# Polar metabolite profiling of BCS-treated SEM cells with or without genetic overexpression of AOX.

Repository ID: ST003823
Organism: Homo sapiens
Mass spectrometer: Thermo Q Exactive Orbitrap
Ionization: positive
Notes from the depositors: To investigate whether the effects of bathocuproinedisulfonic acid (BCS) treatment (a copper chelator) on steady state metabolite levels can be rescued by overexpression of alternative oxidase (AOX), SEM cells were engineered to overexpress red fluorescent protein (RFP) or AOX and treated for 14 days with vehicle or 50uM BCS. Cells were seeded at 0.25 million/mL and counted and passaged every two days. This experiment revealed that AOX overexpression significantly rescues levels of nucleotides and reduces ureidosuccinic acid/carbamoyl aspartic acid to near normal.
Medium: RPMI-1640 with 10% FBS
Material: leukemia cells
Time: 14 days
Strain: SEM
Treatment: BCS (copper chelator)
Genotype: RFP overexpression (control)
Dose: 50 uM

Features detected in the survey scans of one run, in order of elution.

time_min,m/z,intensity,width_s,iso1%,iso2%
3.91,276.070,6.8e4,16,-,-
3.91,181.016,5.0e4,13,-,-
3.91,227.163,4.8e4,9,-,-
3.91,119.085,4.7e4,15,-,-
3.91,832.234,4.4e4,13,-,-
3.91,294.115,4.2e4,9,-,-
3.91,201.159,3.8e4,15,-,-
3.93,257.089,6.5e4,25,-,-
3.96,175.089,7.2e4,114,-,-
3.96,400.240,5.1e4,15,-,-
3.96,90.546,4.1e4,9,-,-
3.98,475.010,9.4e4,72,-,-
3.98,212.055,7.8e4,18,-,-
3.98,140.107,7.2e4,26,-,-
3.98,206.066,6.0e4,16,-,-
3.98,243.060,4.9e4,18,-,-
3.98,203.062,4.5e4,32,-,-
3.98,506.254,4.5e4,15,-,-
3.98,493.979,4.0e4,10,-,-
4.01,175.082,3.9e5,13,-,-
4.01,150.112,3.8e5,13,-,-
4.01,172.060,3.7e5,16,-,-
4.01,411.942,2.1e5,59,-,-
4.01,412.934,1.6e5,64,-,-
4.01,115.050,1.1e5,15,-,-
4.01,445.725,1.0e5,31,91,-
4.01,103.050,1.0e5,7,-,-
4.01,137.096,6.8e4,20,-,-
4.01,162.076,6.4e4,25,-,-
4.01,685.195,5.4e4,16,-,-
4.01,281.174,4.3e4,15,-,-
4.03,232.081,4.1e5,15,13,-
4.03,428.949,1.9e5,64,-,-
4.03,155.045,1.1e5,28,-,-
4.03,438.376,6.7e4,28,-,-
4.03,227.127,4.6e4,13,-,-
4.03,400.253,4.2e4,35,-,-
4.03,154.049,3.8e4,12,-,-
4.05,213.086,4.4e5,53,-,-
4.05,90.546,6.5e4,34,-,-
